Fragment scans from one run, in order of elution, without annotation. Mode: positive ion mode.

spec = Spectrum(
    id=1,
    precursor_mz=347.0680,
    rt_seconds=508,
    peak_list=[
    (124.1148, 105),
    (127.1113, 148),
    (149.1004, 164),
    (159.0390, 108),
    (177.0547, 243),
    (183.1529, 115),
    (286.0477, 257),
    (313.1775, 260),
    (314.0388, 716),
    (315.0436, 121),
    (317.0685, 134),
    (331.1887, 483),
    (332.0522, 999),
    (333.0529, 260)
]
)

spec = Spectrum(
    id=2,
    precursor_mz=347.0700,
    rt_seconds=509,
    peak_list=[
    (81.0667, 146),
    (127.1106, 102),
    (172.1717, 102),
    (177.0543, 160),
    (203.0825, 105),
    (286.0484, 297),
    (287.0414, 130),
    (313.1776, 229),
    (314.0383, 570),
    (314.0799, 295),
    (317.0251, 116),
    (331.1964, 116),
    (332.0519, 999),
    (333.0779, 116)
]
)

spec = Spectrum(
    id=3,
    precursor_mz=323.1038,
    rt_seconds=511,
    peak_list=[
    (137.0603, 47),
    (145.0293, 356),
    (146.0275, 75),
    (177.0540, 999),
    (178.0509, 127)
]
)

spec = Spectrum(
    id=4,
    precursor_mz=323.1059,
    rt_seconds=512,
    peak_list=[
    (145.0286, 259),
    (163.0366, 65),
    (177.0546, 999),
    (178.0564, 137)
]
)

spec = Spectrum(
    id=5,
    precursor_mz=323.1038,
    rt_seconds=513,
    peak_list=[
    (117.0338, 66),
    (145.0278, 329),
    (177.0544, 999),
    (178.0596, 110)
]
)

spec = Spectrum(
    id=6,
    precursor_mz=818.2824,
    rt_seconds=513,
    peak_list=[
    (177.0556, 46),
    (305.1039, 328),
    (306.1037, 77),
    (323.1122, 999),
    (324.1169, 137)
]
)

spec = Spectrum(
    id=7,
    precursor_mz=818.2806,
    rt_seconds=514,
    peak_list=[
    (177.0553, 92),
    (305.1013, 418),
    (306.0987, 111),
    (323.1122, 999),
    (324.1184, 196)
]
)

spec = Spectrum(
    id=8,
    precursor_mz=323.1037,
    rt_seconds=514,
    peak_list=[
    (111.0436, 40),
    (145.0285, 283),
    (177.0546, 999),
    (178.0562, 150)
]
)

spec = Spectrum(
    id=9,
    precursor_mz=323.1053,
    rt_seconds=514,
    peak_list=[
    (145.0283, 217),
    (177.0544, 999),
    (178.0571, 111)
]
)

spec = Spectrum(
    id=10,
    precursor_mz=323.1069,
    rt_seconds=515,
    peak_list=[
    (145.0267, 250),
    (177.0547, 999),
    (178.0557, 130)
]
)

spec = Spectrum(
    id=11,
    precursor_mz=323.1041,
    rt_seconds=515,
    peak_list=[
    (145.0285, 195),
    (177.0542, 999),
    (178.0596, 114)
]
)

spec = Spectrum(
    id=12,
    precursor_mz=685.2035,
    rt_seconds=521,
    peak_list=[
    (91.0624, 52),
    (119.0532, 79),
    (147.0446, 999),
    (148.0446, 128),
    (151.0778, 76),
    (163.0368, 77),
    (164.0328, 55),
    (165.0536, 74),
    (179.0661, 165),
    (251.2320, 55),
    (291.0850, 74),
    (309.0991, 240)
]
)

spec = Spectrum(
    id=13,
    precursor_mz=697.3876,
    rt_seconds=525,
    peak_list=[
    (229.1246, 163),
    (239.1843, 98),
    (245.1136, 102),
    (257.1145, 90),
    (267.1711, 86),
    (275.1259, 176),
    (285.1836, 999),
    (286.1907, 236),
    (295.1711, 266),
    (296.1713, 111),
    (313.1815, 819),
    (314.1835, 265),
    (331.1882, 321),
    (349.2003, 261)
]
)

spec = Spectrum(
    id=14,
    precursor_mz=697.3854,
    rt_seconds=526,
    peak_list=[
    (229.1239, 107),
    (239.1783, 107),
    (245.1161, 123),
    (249.1107, 83),
    (257.1175, 96),
    (263.1248, 130),
    (275.1296, 155),
    (285.1825, 925),
    (286.1893, 301),
    (295.1741, 183),
    (313.1801, 999),
    (314.1839, 239),
    (331.1883, 280),
    (349.1998, 230)
]
)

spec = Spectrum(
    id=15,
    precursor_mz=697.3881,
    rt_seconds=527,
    peak_list=[
    (83.0833, 76),
    (229.1386, 119),
    (239.1804, 110),
    (245.1138, 113),
    (263.1267, 85),
    (275.1226, 85),
    (285.1856, 968),
    (286.1895, 218),
    (295.1684, 136),
    (313.1780, 999),
    (314.1878, 100),
    (331.1875, 210),
    (332.1952, 85),
    (349.1996, 257)
]
)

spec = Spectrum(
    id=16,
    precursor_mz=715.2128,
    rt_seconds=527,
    peak_list=[
    (163.0382, 81),
    (177.0544, 999),
    (178.0587, 153),
    (179.0719, 154),
    (285.1865, 148),
    (286.1855, 62),
    (313.1784, 210),
    (314.1847, 53),
    (321.0984, 43),
    (331.1891, 94),
    (339.1073, 141),
    (340.1080, 46),
    (349.1971, 77)
]
)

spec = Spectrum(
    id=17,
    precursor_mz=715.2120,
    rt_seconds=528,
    peak_list=[
    (163.0415, 95),
    (177.0557, 999),
    (178.0566, 154),
    (179.0682, 155),
    (285.1827, 159),
    (286.1883, 46),
    (313.1777, 238),
    (314.1924, 40),
    (323.1056, 41),
    (331.1967, 72),
    (339.1060, 177),
    (349.2046, 42)
]
)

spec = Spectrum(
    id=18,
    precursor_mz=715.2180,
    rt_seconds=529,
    peak_list=[
    (163.0370, 80),
    (177.0560, 999),
    (178.0592, 70),
    (179.0683, 77),
    (197.0810, 64),
    (257.1121, 40),
    (275.1262, 41),
    (285.1803, 210),
    (286.1850, 50),
    (313.1791, 194),
    (314.1867, 56),
    (331.1868, 74),
    (339.1076, 144),
    (349.1949, 54)
]
)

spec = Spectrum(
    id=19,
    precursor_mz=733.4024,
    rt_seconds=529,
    peak_list=[
    (95.0851, 80),
    (151.1451, 100),
    (229.1214, 133),
    (245.1113, 80),
    (275.1314, 89),
    (285.1859, 999),
    (286.1863, 237),
    (295.1694, 184),
    (313.1821, 881),
    (314.1806, 235),
    (331.1894, 533),
    (332.1830, 80),
    (349.1999, 499),
    (350.2131, 87)
]
)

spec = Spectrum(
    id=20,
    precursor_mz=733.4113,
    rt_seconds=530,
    peak_list=[
    (95.0853, 84),
    (177.0538, 96),
    (219.0667, 89),
    (229.1156, 108),
    (239.1737, 134),
    (263.1343, 96),
    (275.1284, 181),
    (285.1839, 999),
    (286.1924, 170),
    (295.1675, 210),
    (313.1815, 860),
    (314.1801, 209),
    (331.1927, 456),
    (349.2021, 400)
]
)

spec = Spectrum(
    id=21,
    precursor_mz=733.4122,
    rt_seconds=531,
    peak_list=[
    (109.1008, 84),
    (229.1199, 154),
    (239.1838, 76),
    (275.1300, 169),
    (275.1785, 84),
    (285.1849, 908),
    (286.1853, 267),
    (295.1705, 220),
    (313.1775, 999),
    (314.1861, 171),
    (315.1830, 106),
    (331.1897, 320),
    (349.1973, 322),
    (350.2042, 81)
]
)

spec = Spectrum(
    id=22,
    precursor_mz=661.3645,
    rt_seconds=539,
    peak_list=[
    (149.0570, 78),
    (187.0727, 90),
    (229.1210, 174),
    (239.1811, 125),
    (257.1163, 274),
    (267.1782, 148),
    (275.1266, 405),
    (285.1860, 702),
    (286.1927, 187),
    (295.1688, 151),
    (313.1777, 999),
    (314.1814, 196),
    (331.1966, 240),
    (332.1929, 94)
]
)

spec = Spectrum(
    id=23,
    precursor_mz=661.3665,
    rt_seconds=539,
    peak_list=[
    (219.0662, 66),
    (229.1215, 161),
    (239.1795, 140),
    (257.1151, 180),
    (267.1717, 72),
    (275.1282, 281),
    (285.1854, 973),
    (286.1876, 207),
    (295.1641, 153),
    (313.1795, 999),
    (314.1880, 215),
    (315.1835, 67),
    (331.1899, 340),
    (332.1911, 115)
]
)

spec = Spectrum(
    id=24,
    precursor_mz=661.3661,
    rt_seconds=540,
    peak_list=[
    (109.0995, 87),
    (173.0553, 108),
    (229.1204, 240),
    (239.1785, 86),
    (257.1160, 218),
    (263.1266, 111),
    (267.1697, 109),
    (275.1259, 335),
    (285.1847, 941),
    (286.1981, 126),
    (295.1678, 195),
    (313.1772, 999),
    (314.1799, 246),
    (331.1881, 416)
]
)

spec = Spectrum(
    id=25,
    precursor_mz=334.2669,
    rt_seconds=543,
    peak_list=[
    (74.0581, 333),
    (119.0850, 397),
    (121.0975, 480),
    (129.0699, 359),
    (143.0999, 320),
    (174.0970, 474),
    (183.1242, 436),
    (218.1395, 461),
    (225.0952, 416),
    (243.1717, 359),
    (267.2055, 442),
    (276.2347, 999),
    (316.2560, 557),
    (332.2615, 545)
]
)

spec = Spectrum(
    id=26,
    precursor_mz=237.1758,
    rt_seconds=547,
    peak_list=[
    (81.0683, 156),
    (93.0674, 273),
    (109.0668, 112),
    (111.0785, 192),
    (121.1058, 141),
    (123.1189, 370),
    (135.0788, 147),
    (135.1177, 124),
    (149.0965, 999),
    (161.1370, 115),
    (163.1097, 275),
    (189.1233, 116),
    (204.1545, 168),
    (219.1728, 494)
]
)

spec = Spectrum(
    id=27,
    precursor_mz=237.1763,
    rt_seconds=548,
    peak_list=[
    (69.0694, 148),
    (81.0692, 282),
    (107.0851, 178),
    (111.0796, 374),
    (121.1017, 184),
    (123.1164, 658),
    (135.1102, 206),
    (149.0964, 999),
    (150.0985, 145),
    (161.1318, 210),
    (163.1122, 316),
    (189.1277, 146),
    (204.1488, 319),
    (219.1755, 899)
]
)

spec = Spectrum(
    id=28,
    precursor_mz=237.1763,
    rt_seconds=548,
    peak_list=[
    (81.0709, 185),
    (93.0673, 220),
    (97.0638, 152),
    (107.0854, 276),
    (109.1011, 188),
    (111.0810, 485),
    (123.1185, 384),
    (149.0955, 999),
    (150.0946, 134),
    (161.1315, 143),
    (163.1136, 274),
    (189.1254, 225),
    (204.1510, 317),
    (219.1725, 575)
]
)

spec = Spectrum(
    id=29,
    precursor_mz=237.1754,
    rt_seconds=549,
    peak_list=[
    (81.0684, 180),
    (93.0714, 124),
    (95.0905, 95),
    (111.0795, 499),
    (121.0992, 144),
    (123.1162, 478),
    (149.0956, 999),
    (150.0966, 191),
    (161.1303, 221),
    (163.1123, 251),
    (189.1287, 153),
    (204.1496, 287),
    (205.1654, 110),
    (219.1738, 647)
]
)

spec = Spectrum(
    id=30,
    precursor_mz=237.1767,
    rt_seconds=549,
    peak_list=[
    (81.0703, 166),
    (93.0705, 181),
    (107.0851, 204),
    (111.0790, 230),
    (121.1019, 137),
    (123.1183, 278),
    (135.0779, 112),
    (135.1125, 180),
    (149.0963, 999),
    (161.1321, 189),
    (163.1108, 245),
    (189.1258, 124),
    (204.1483, 257),
    (219.1739, 433)
]
)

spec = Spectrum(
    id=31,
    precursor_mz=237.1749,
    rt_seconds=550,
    peak_list=[
    (81.0696, 258),
    (93.0675, 258),
    (95.0824, 180),
    (107.0880, 165),
    (111.0801, 536),
    (123.1185, 844),
    (124.1174, 152),
    (149.0972, 999),
    (150.0967, 176),
    (161.1356, 275),
    (163.1141, 237),
    (189.1284, 279),
    (204.1477, 335),
    (219.1737, 646)
]
)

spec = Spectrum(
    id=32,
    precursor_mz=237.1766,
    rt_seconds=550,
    peak_list=[
    (81.0687, 199),
    (93.0682, 192),
    (95.0859, 130),
    (105.0704, 150),
    (109.1009, 104),
    (111.0772, 390),
    (119.0858, 164),
    (123.1167, 404),
    (149.0968, 999),
    (161.1307, 208),
    (163.1115, 223),
    (189.1248, 128),
    (204.1527, 200),
    (219.1770, 614)
]
)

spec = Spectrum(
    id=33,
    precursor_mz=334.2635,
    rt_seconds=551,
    peak_list=[
    (71.0703, 144),
    (79.0552, 229),
    (105.0681, 269),
    (107.0633, 147),
    (109.0988, 382),
    (123.0791, 218),
    (134.1067, 144),
    (145.1009, 170),
    (159.1109, 232),
    (168.0861, 144),
    (211.1597, 144),
    (257.1575, 147),
    (276.2310, 999),
    (277.2321, 328)
]
)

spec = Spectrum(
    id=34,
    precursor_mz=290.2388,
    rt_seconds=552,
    peak_list=[
    (69.0700, 111),
    (93.0706, 85),
    (95.0861, 65),
    (100.0751, 95),
    (107.0863, 83),
    (109.1008, 56),
    (121.1014, 83),
    (122.0930, 218),
    (133.1040, 122),
    (148.1096, 87),
    (222.2046, 58),
    (232.2059, 999),
    (233.2062, 223),
    (272.2460, 71)
]
)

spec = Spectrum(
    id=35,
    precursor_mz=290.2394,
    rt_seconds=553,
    peak_list=[
    (69.0735, 45),
    (93.0697, 56),
    (94.0622, 47),
    (100.0738, 96),
    (107.0826, 45),
    (109.0994, 46),
    (121.0952, 44),
    (122.0942, 127),
    (135.1178, 42),
    (148.1107, 66),
    (162.1227, 54),
    (177.1690, 59),
    (232.2070, 999),
    (233.2077, 233)
]
)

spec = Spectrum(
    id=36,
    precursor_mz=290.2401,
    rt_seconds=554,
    peak_list=[
    (69.0703, 78),
    (93.0698, 42),
    (95.0843, 84),
    (100.0752, 90),
    (107.0823, 47),
    (109.0991, 53),
    (122.0969, 73),
    (190.1580, 47),
    (232.2039, 999),
    (233.2055, 214),
    (272.2391, 45)
]
)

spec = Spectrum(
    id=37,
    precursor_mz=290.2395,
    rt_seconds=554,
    peak_list=[
    (69.0687, 103),
    (93.0674, 43),
    (95.0823, 100),
    (100.0771, 92),
    (107.0869, 56),
    (109.1008, 46),
    (121.1006, 50),
    (122.1005, 85),
    (133.0963, 63),
    (203.1801, 43),
    (232.2050, 999),
    (233.2069, 190)
]
)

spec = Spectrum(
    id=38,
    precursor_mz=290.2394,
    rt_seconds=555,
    peak_list=[
    (69.0705, 105),
    (93.0688, 104),
    (95.0904, 59),
    (100.0734, 120),
    (105.0663, 70),
    (109.1036, 49),
    (121.1001, 72),
    (122.0997, 101),
    (123.1147, 59),
    (131.0856, 70),
    (135.1168, 94),
    (161.1322, 48),
    (232.2066, 999),
    (233.2095, 168)
]
)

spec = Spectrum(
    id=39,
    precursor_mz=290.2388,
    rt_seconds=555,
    peak_list=[
    (69.0687, 70),
    (81.0685, 56),
    (83.0862, 53),
    (94.0643, 48),
    (95.0831, 48),
    (100.0760, 57),
    (109.1015, 59),
    (119.0873, 56),
    (122.0952, 116),
    (148.1143, 45),
    (177.1617, 56),
    (232.2065, 999),
    (233.2054, 186),
    (272.2326, 52)
]
)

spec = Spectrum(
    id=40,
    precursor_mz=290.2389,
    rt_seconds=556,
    peak_list=[
    (69.0703, 81),
    (93.0687, 68),
    (94.0693, 45),
    (100.0755, 62),
    (109.0985, 49),
    (121.1005, 65),
    (122.0978, 73),
    (145.0984, 57),
    (148.1090, 41),
    (149.1262, 42),
    (232.2064, 999),
    (233.2102, 155),
    (272.2327, 44)
]
)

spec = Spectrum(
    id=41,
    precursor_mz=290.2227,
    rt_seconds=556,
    peak_list=[
    (93.0671, 62),
    (94.0686, 59),
    (100.0760, 113),
    (109.0977, 66),
    (122.0937, 218),
    (135.0751, 57),
    (139.1205, 58),
    (148.1106, 152),
    (155.0956, 58),
    (177.1518, 58),
    (232.2051, 999),
    (232.2827, 71),
    (233.2130, 122),
    (272.2361, 78)
]
)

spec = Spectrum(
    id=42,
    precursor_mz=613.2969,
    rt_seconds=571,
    peak_list=[
    (85.0638, 103),
    (187.0675, 103),
    (197.1338, 457),
    (215.1423, 539),
    (216.1403, 175),
    (243.1380, 999),
    (244.1344, 155),
    (253.1181, 95),
    (261.1482, 205),
    (271.1331, 961),
    (272.1438, 116),
    (289.1416, 964),
    (290.1472, 150),
    (307.1513, 410)
]
)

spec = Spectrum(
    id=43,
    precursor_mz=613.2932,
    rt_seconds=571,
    peak_list=[
    (85.0665, 112),
    (197.1308, 295),
    (215.1453, 418),
    (216.1414, 103),
    (233.1166, 104),
    (243.1413, 716),
    (244.1447, 102),
    (253.1234, 132),
    (261.1474, 187),
    (271.1318, 901),
    (272.1317, 106),
    (289.1451, 999),
    (290.1460, 156),
    (307.1573, 322)
]
)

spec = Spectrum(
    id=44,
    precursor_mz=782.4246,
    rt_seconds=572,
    peak_list=[
    (243.1327, 129),
    (271.1297, 74),
    (275.1272, 284),
    (276.1272, 63),
    (285.1823, 74),
    (289.1439, 63),
    (311.1681, 76),
    (313.1804, 179),
    (329.1768, 84),
    (331.1868, 999),
    (332.1930, 269),
    (347.1864, 135),
    (400.2263, 459),
    (401.2394, 90)
]
)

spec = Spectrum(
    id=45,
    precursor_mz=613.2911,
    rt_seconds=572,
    peak_list=[
    (161.0634, 120),
    (197.1288, 412),
    (215.1426, 639),
    (233.1214, 141),
    (243.1382, 665),
    (244.1439, 176),
    (253.1229, 120),
    (261.1480, 177),
    (271.1308, 778),
    (271.1823, 151),
    (272.1392, 157),
    (289.1429, 999),
    (290.1461, 115),
    (307.1520, 450)
]
)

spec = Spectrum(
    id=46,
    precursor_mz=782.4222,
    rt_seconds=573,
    peak_list=[
    (97.0649, 98),
    (257.1152, 86),
    (275.1222, 268),
    (285.1698, 83),
    (311.1597, 115),
    (313.1745, 167),
    (314.1775, 81),
    (329.1784, 148),
    (331.1869, 999),
    (332.1926, 242),
    (347.1907, 179),
    (365.1955, 84),
    (400.2341, 543),
    (401.2373, 126)
]
)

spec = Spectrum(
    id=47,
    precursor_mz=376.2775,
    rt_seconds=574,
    peak_list=[
    (98.0588, 57),
    (183.0721, 34),
    (219.0931, 46),
    (303.0397, 35),
    (318.2411, 159),
    (319.2397, 38),
    (325.1584, 74),
    (343.1565, 107),
    (362.1762, 37),
    (376.2819, 999)
]
)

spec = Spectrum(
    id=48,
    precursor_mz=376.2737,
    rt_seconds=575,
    peak_list=[
    (98.0606, 337),
    (251.1724, 387),
    (290.2281, 365),
    (318.2384, 999),
    (319.2425, 393),
    (325.1407, 545),
    (325.1956, 337),
    (343.1678, 421),
    (361.1697, 802)
]
)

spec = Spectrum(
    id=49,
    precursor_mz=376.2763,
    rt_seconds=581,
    peak_list=[
    (87.0446, 149),
    (232.2004, 384),
    (232.2372, 233),
    (290.2398, 146),
    (318.2433, 999),
    (319.2430, 228)
]
)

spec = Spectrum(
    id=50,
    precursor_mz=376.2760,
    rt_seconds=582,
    peak_list=[
    (232.2191, 285),
    (318.2444, 999),
    (319.2459, 376)
]
)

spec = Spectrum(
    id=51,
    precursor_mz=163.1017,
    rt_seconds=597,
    peak_list=[
    (77.0389, 140),
    (95.0503, 81),
    (107.0482, 999),
    (108.0522, 125),
    (120.0498, 45)
]
)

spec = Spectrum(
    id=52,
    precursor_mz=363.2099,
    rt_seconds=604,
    peak_list=[
    (69.0679, 91),
    (71.0476, 129),
    (95.0832, 114),
    (127.1116, 303),
    (203.0662, 76),
    (225.1228, 77),
    (295.1769, 90),
    (313.1805, 265),
    (314.1760, 110),
    (331.1928, 132),
    (332.1795, 89),
    (345.2047, 999),
    (346.2125, 312),
    (347.2137, 86)
]
)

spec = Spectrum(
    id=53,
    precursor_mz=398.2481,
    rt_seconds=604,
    peak_list=[
    (113.0955, 72),
    (203.0947, 60),
    (295.1680, 63),
    (313.1830, 341),
    (314.1776, 108),
    (314.3129, 56),
    (327.2267, 57),
    (331.1897, 120),
    (345.2059, 999),
    (345.3808, 70),
    (346.2008, 189),
    (346.2881, 86),
    (363.2162, 272),
    (364.2341, 72)
]
)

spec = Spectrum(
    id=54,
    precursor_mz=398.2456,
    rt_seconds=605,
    peak_list=[
    (157.0746, 50),
    (181.1010, 41),
    (225.1312, 82),
    (227.1024, 80),
    (295.1751, 69),
    (296.2010, 40),
    (313.1750, 338),
    (314.1871, 50),
    (331.1841, 249),
    (331.2803, 69),
    (345.2056, 999),
    (346.2136, 267),
    (347.2075, 44),
    (363.2178, 249)
]
)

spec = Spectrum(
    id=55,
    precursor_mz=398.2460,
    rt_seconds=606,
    peak_list=[
    (225.1274, 167),
    (227.1073, 79),
    (295.1720, 68),
    (313.1757, 263),
    (314.1832, 150),
    (327.1877, 48),
    (331.1862, 131),
    (332.1802, 61),
    (345.2068, 999),
    (346.2084, 296),
    (363.2192, 252),
    (364.2194, 99)
]
)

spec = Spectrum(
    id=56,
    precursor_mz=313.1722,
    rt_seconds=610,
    peak_list=[
    (142.0765, 242),
    (143.0777, 130),
    (155.0506, 349),
    (155.0774, 156),
    (169.0670, 130),
    (169.0955, 171),
    (170.0721, 112),
    (183.1167, 330),
    (211.1100, 128),
    (225.1256, 138),
    (239.1054, 113),
    (257.1168, 999),
    (258.1197, 174),
    (271.1350, 143)
]
)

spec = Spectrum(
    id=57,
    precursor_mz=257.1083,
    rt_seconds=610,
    peak_list=[
    (115.0599, 76),
    (117.0723, 102),
    (129.0705, 117),
    (135.0462, 172),
    (141.0684, 184),
    (142.0788, 434),
    (143.0810, 176),
    (145.0612, 92),
    (154.0773, 101),
    (155.0493, 999),
    (169.0681, 89),
    (169.1024, 115),
    (170.0726, 166),
    (239.1042, 79)
]
)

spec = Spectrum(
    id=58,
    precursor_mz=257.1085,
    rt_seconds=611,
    peak_list=[
    (128.0621, 172),
    (129.0714, 125),
    (135.0463, 160),
    (141.0700, 221),
    (142.0783, 366),
    (143.0847, 148),
    (154.0750, 118),
    (155.0502, 999),
    (156.0532, 176),
    (156.0829, 88),
    (169.0616, 96),
    (169.1013, 218),
    (170.0706, 171),
    (171.0769, 113)
]
)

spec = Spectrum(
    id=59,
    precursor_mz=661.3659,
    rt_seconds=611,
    peak_list=[
    (257.1174, 514),
    (258.1180, 85),
    (313.1790, 999),
    (314.1835, 230)
]
)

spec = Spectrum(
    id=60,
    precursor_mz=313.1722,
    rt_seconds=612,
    peak_list=[
    (142.0752, 137),
    (143.0854, 185),
    (145.1014, 135),
    (155.0496, 288),
    (157.0992, 249),
    (169.0639, 191),
    (169.0977, 199),
    (170.0733, 242),
    (183.1169, 304),
    (211.1090, 299),
    (243.1369, 139),
    (257.1181, 999),
    (258.1201, 257),
    (271.1322, 153)
]
)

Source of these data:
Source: Eremophila tietkensii
Mass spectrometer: micrOTOF-Q II
Material: leaf extract
Setting: eremean
Phylogenetic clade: h11
Study: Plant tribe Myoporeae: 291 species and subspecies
